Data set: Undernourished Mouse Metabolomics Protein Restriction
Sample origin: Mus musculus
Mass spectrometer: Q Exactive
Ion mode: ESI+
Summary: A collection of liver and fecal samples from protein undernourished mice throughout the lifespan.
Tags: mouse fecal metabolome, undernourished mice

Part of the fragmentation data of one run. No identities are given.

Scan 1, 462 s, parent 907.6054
313.283:100 454.306:65 436.297:42 62.062:40 57.072:15 71.088:13 282.288:10 95.089:9 81.072:9 393.251:7 503.247:6 98.987:6 90.020:5 59.977:5 69.029:5

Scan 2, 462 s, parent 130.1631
130.163:100 87.007:61 88.115:43 78.001:14 113.967:13 74.099:11 57.072:8 74.026:4 96.012:3 84.084:3 84.047:1 110.024:1

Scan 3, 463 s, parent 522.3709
184.079:100 86.099:26 125.004:17 60.083:5 522.367:3 71.075:2

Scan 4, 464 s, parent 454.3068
313.283:100 57.072:24 62.062:23 71.088:15 282.288:11 393.248:9 95.088:9 85.104:9 98.987:6 81.072:6 436.295:6 155.015:6 109.105:4 57.035:4 69.072:4 83.088:4 67.056:4 216.070:3 97.104:3 454.307:3 55.056:2

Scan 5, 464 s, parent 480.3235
339.299:100 69.072:24 165.096:20 55.056:20 95.088:19 83.088:17 81.072:15 57.035:11 67.056:11 93.073:10 109.104:9 121.105:8 57.072:8 135.121:6 234.870:5 79.056:5 172.127:5 63.887:4

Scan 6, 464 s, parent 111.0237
88.007:100 97.012:56 70.067:23 69.047:6 79.001:5 93.047:5 83.063:5 106.019:4 87.007:3 59.035:3

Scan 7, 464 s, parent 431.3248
145.065:100 106.053:93 413.312:70 326.279:70 60.046:49 116.038:44 298.283:43 151.080:30 69.072:26 280.272:23 151.044:19 83.088:18 395.302:16 57.072:15 97.104:13 81.072:13 95.088:13 55.056:13 70.031:11 163.076:10 121.104:7 67.056:7 88.041:6 135.121:6 428.119:6 304.243:5 239.940:5 52.909:5

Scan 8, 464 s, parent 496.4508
104.110:100 184.079:88 86.099:43 125.004:24 60.083:14 135.084:13 415.369:10 478.344:9 57.072:5 299.267:4 71.075:4 95.088:3 71.088:3 81.072:3 98.987:2

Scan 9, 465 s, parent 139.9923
116.975:100 58.067:55 57.937:26 83.063:20 69.072:13 70.067:11 55.031:7 72.083:6 123.095:5 129.912:5 77.056:4

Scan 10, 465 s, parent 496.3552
104.110:100 184.079:87 86.099:44 496.355:41 135.085:29 415.369:25 125.004:22 60.083:13 299.266:9 478.343:9 57.072:7 71.088:6 71.075:6 95.088:5 81.072:4 175.117:3 98.987:3 69.072:3 317.280:2 85.104:2 109.104:2

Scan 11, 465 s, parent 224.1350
224.135:100 113.967:81 93.073:65 159.974:38 141.963:37 165.060:33 121.068:25 97.972:21 79.057:19 56.944:19 72.939:18 91.057:16 131.978:14 58.067:13 155.979:11 200.979:9 60.083:8 119.053:8 95.052:4 105.048:4 90.950:4 177.962:4 156.988:3 77.041:3 132.963:2 89.942:2 182.991:2 74.955:2

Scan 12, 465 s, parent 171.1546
72.047:100 171.154:90 89.074:86 83.088:32 55.056:21 150.166:3

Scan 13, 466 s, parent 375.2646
151.080:100 177.096:43 191.112:43 357.252:22 205.128:18 185.102:15 123.084:14 189.097:14 149.101:14 81.072:13 69.072:12 95.088:11 135.084:11 217.129:7 107.089:7 109.104:7 67.056:7 55.056:6 159.086:6 93.073:6 176.089:6 203.113:6 163.117:5 311.247:5 121.105:5 375.261:5 163.080:4 358.156:4

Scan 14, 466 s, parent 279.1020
279.101:100 149.028:78 219.063:51 201.053:35 57.072:12 173.056:5 81.072:4 121.032:3 124.091:3 171.039:3 129.017:2

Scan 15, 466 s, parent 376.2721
151.080:100 376.271:72 150.072:20 191.112:16 358.260:12 123.084:10 122.076:9 187.117:8 330.265:7 95.088:7 152.088:6 189.097:5 173.101:5 135.084:4 107.053:3 175.117:3 67.056:3 177.097:3 164.088:3 109.105:2 81.072:2

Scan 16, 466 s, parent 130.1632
130.163:100 87.007:86 88.115:46 113.967:19 78.001:18 74.099:11 57.072:10 74.026:5 96.012:4 86.009:3 84.083:2

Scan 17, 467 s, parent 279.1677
149.028:100 219.063:17 201.052:11 57.072:9 121.032:4 173.056:3 205.092:2

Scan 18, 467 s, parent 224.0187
113.967:100 93.073:78 159.974:70 141.963:53 165.060:53 79.057:30 121.068:28 97.972:27 91.057:23 56.944:22 131.978:21 72.939:17 58.067:17 155.979:14 60.083:11 119.053:10 200.978:10 177.961:7 90.950:7 95.052:6 105.048:5 114.952:5 156.987:5 182.990:4 96.940:4 77.041:4 74.955:4 53.040:3

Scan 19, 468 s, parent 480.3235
339.299:100 69.072:23 62.062:23 95.088:14 81.072:13 67.056:13 55.056:12 83.088:12 93.073:10 97.104:10 109.104:10 308.304:9 57.072:9 57.035:8 121.105:7 462.313:6 107.089:5 165.097:5 265.259:5 419.265:5 98.987:4 149.101:4 448.100:4 351.836:4 79.057:4 71.088:4 111.120:3 132.165:3

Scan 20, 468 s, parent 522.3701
184.079:100 104.110:98 86.099:58 522.371:39 125.004:26 60.083:17 504.359:7 71.075:5 69.072:4 98.987:4 95.088:3 55.056:3 93.073:3 271.149:2 81.072:2 404.007:2

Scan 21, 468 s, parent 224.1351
224.135:100 113.967:95 93.073:68 159.974:51 141.963:46 165.059:36 121.068:24 79.057:23 97.972:22 56.944:20 91.057:20 72.939:18 131.978:17 58.067:14 155.980:10 60.083:10 200.978:9 119.053:7 177.961:5 95.052:5 90.950:5 105.048:4 77.041:4 103.057:4 118.946:4 182.990:3 73.067:3 96.941:3

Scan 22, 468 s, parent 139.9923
116.975:100 58.067:60 83.063:32 57.937:24 70.067:18 69.072:16 123.095:12 97.080:5 111.971:5 53.938:5

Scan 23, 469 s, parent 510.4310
149.101:100 151.080:82 429.349:54 191.112:49 205.129:28 411.374:21 177.096:20 339.301:17 95.088:17 189.133:15 69.072:13 81.072:13 109.104:10 98.987:8 67.056:7 121.069:7 57.072:7 83.088:6 55.056:6 123.120:5 104.081:5

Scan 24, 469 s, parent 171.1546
72.047:100 89.074:84 171.154:84 83.088:29 55.056:24 88.917:3 100.115:3

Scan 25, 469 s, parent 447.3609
151.080:100 191.112:43 177.096:30 205.128:19 149.101:17 95.088:17 81.072:16 123.084:11 167.075:11 429.348:9 109.104:9 135.085:8 55.056:6 67.056:6 123.121:5 93.073:5 189.133:5 165.096:5 69.072:5 401.319:4 411.334:4 83.088:4 119.089:3 107.089:3 189.097:3 91.057:3 97.104:3 176.088:3

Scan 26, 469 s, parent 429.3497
151.080:100 191.112:57 177.096:50 149.101:45 205.129:28 95.088:22 81.072:19 429.349:15 135.085:12 123.085:11 109.105:11 67.056:9 69.072:9 55.056:6 123.121:5 165.096:5 163.116:5 93.073:4 111.047:4 401.311:4 83.088:4 219.145:4 105.073:4 121.105:4 411.337:3 189.133:3 159.086:3 91.057:3

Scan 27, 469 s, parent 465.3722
151.080:100 191.112:53 177.096:29 205.128:21 81.072:19 95.088:16 149.100:16 429.347:13 135.084:9 69.072:6 109.104:6 123.084:6 67.056:6 55.056:5 83.088:4 167.076:4 137.136:4 219.143:4 411.337:3 447.358:3 111.047:3 189.133:3 176.088:3 119.089:3 165.096:3 98.913:3 85.067:2

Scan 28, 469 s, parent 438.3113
266.292:100 438.310:74 284.303:56 420.300:35 84.083:32 69.072:12 55.056:11 98.987:11 155.015:10 83.088:9 56.051:8 70.067:7 57.072:7 58.067:6 81.072:6 97.104:6 95.089:5 364.271:4 71.088:4 67.056:4 57.035:3 109.104:3 98.099:3 276.878:3 155.028:3 74.062:3 383.809:3 142.031:3

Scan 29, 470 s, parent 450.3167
151.080:100 75.029:67 300.245:45 191.113:25 450.314:22 92.056:17 69.072:15 95.088:10 123.084:10 81.072:8 123.120:7 252.239:7 109.104:7 177.096:6 312.243:6 97.104:5 57.072:4 152.083:4 69.075:4 334.740:4 149.912:4 107.088:3 61.968:3 105.073:3

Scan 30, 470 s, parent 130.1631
130.163:100 87.007:49 88.115:43 78.001:13 74.099:12 113.967:11 57.072:8 74.026:4 96.012:4 86.009:3 84.083:2 75.956:1 83.978:1

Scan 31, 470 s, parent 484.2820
299.267:100 88.042:66 57.072:33 379.235:24 98.987:23 106.053:22 155.015:21 71.088:20 85.104:14 95.088:14 69.072:11 60.047:11 81.072:10 312.262:8 67.056:8 57.035:8 151.080:8 191.114:6 344.112:6 325.759:6 83.088:5 78.089:5 112.025:5 103.986:5

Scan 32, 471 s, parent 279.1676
149.028:100 219.064:23 201.053:16 57.072:5 121.032:4 173.057:4 205.091:2 81.073:2

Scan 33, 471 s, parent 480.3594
104.110:100 480.359:98 86.099:88 125.004:61 339.299:45 184.079:40 60.083:19 181.031:14 62.062:12 71.075:12 98.987:11 69.072:11 240.106:8 55.056:8 83.088:7 81.072:6 95.088:6 308.305:6 67.056:5 57.072:4 57.035:3 93.073:3 97.104:3 109.105:3 79.057:3 121.105:3 135.120:3 265.260:2

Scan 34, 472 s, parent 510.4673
149.101:100 151.080:38 191.113:28 429.339:18 177.096:14 205.129:11 95.088:9 429.392:9 339.299:8 411.375:8 184.079:8 81.072:6 109.105:5 69.072:5 121.105:3 189.132:3 401.311:3 105.073:3 97.104:3 83.088:3 93.073:3 135.121:3 135.085:3 411.329:3 125.003:2 137.137:2 123.121:2 165.097:2

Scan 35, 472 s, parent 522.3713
104.110:100 184.079:90 86.099:58 522.371:31 125.004:27 60.083:18 71.075:5 504.360:5 98.987:3 69.072:3 81.072:3 55.056:2

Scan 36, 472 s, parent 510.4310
149.101:100 429.394:21 151.080:15 191.112:15 184.078:13 411.379:8 205.128:8 339.299:7 429.341:6 177.096:5 69.072:5 95.088:5 189.133:5 81.072:4 86.099:4 121.105:4 109.104:3 83.088:3 93.073:3 67.056:2 55.056:2 135.085:2

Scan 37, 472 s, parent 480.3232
104.110:100 86.099:80 125.004:54 184.079:34 60.083:18 339.299:18 181.032:13 71.075:11 98.987:9 240.107:7 62.062:5 69.072:4 95.088:4 55.056:3 83.088:3 57.035:3 81.072:3 67.056:3 57.072:2

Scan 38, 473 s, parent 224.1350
224.135:100 113.967:75 93.073:60 159.974:45 141.963:39 165.060:32 97.972:20 79.057:19 121.069:18 131.978:18 56.944:16 72.939:15 91.057:14 58.067:12 200.979:9 60.083:8 119.053:7 155.979:6 177.961:5 105.048:4 114.952:4 95.052:4 103.057:3 96.941:3 77.041:3 156.987:3 137.968:3 182.991:2

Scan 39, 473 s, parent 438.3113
266.292:100 438.311:96 284.303:54 420.300:47 84.083:30 55.056:11 155.015:10 98.987:9 69.072:8 364.271:6 56.051:6 57.072:6 70.067:5 67.056:5 83.088:4 97.104:4 58.067:4 81.072:3 395.265:3 71.088:3 95.088:2 98.099:2 62.062:2 57.035:2

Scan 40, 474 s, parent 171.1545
89.074:100 72.047:99 171.154:96 83.088:26 55.056:23 76.019:3

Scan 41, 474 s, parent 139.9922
98.074:100 116.975:68 58.067:58 58.031:38 122.075:27 83.063:18 57.047:17 70.067:15 99.058:14 71.063:13 57.937:13 81.047:11 69.072:8 95.063:8 123.095:7 72.083:5 98.100:4 56.897:4

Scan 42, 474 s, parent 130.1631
130.163:100 87.007:74 88.115:42 78.001:19 113.967:14 72.083:13 74.099:11 57.072:7 70.067:5 59.062:4 96.012:4 74.026:3 72.047:3 55.056:3 85.079:2 86.009:2 86.099:2 90.950:2 84.083:2

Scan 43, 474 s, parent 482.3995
151.080:100 104.110:52 86.099:13 149.101:11 389.317:9 125.004:7 184.079:7 191.112:6 60.083:6 123.084:5 95.088:4 429.348:2 205.128:2

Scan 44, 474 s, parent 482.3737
151.080:100 104.110:53 482.375:18 149.101:13 86.099:13 389.316:9 184.079:8 125.004:7 123.084:7 60.083:6 191.112:5 95.088:5 429.339:3 81.072:3 205.129:2

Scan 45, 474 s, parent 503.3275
503.322:100 117.899:11 96.101:10

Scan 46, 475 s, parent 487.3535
337.282:100

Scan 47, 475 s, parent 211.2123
81.072:100 95.088:91 109.105:67 69.072:63 123.121:50 55.056:40 137.137:37 97.104:35 83.088:34 67.056:32 111.120:24 211.212:24 57.072:14 71.088:13 193.201:11 129.132:9 151.152:9 99.083:8 185.872:6 62.921:5

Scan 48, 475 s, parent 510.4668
149.101:100 151.080:44 429.387:19 373.321:16 126.026:12 184.079:8 189.133:8 339.299:7 191.112:6 95.088:6 104.110:6 81.072:5 411.375:4 121.105:4 93.073:4 123.085:4 67.056:4 125.004:4 86.099:4 69.072:4 109.104:3 55.056:3 175.116:3 205.128:3 98.987:3 360.231:3 83.088:2 397.446:2

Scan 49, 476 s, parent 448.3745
151.080:100 149.101:96 95.088:54 152.083:44 81.072:38 67.056:32 150.104:29 69.072:23 247.249:21 121.105:20 109.104:19 93.073:17 135.121:17 339.298:16 57.035:16 55.056:14 83.088:14 107.089:10 123.121:10 97.104:9 110.084:9 75.046:9 123.084:9 79.057:7 151.152:7 191.112:6 149.136:5 137.064:4

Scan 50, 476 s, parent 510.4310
149.101:100 151.080:65 373.321:38 126.026:19 95.088:15 191.112:12 189.134:12 429.384:9 123.084:8 81.072:8 121.105:7 360.231:7 339.298:5 104.110:5 69.072:5 184.079:5 177.096:5 389.320:4 55.056:4 411.375:4 109.105:4 86.099:4 205.129:4 152.083:3 93.073:3 67.056:3 398.021:3 493.589:3

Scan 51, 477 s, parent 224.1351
224.135:100 113.967:93 93.073:64 159.974:62 141.963:48 165.060:35 97.972:23 79.057:22 56.944:20 131.978:19 121.069:19 72.939:17 91.057:17 58.067:13 200.978:11 155.979:10 119.053:8 60.083:7 95.052:5 90.950:5 118.946:4 114.952:4 177.962:4 182.991:4 159.952:4 156.987:4 137.969:4 105.048:3
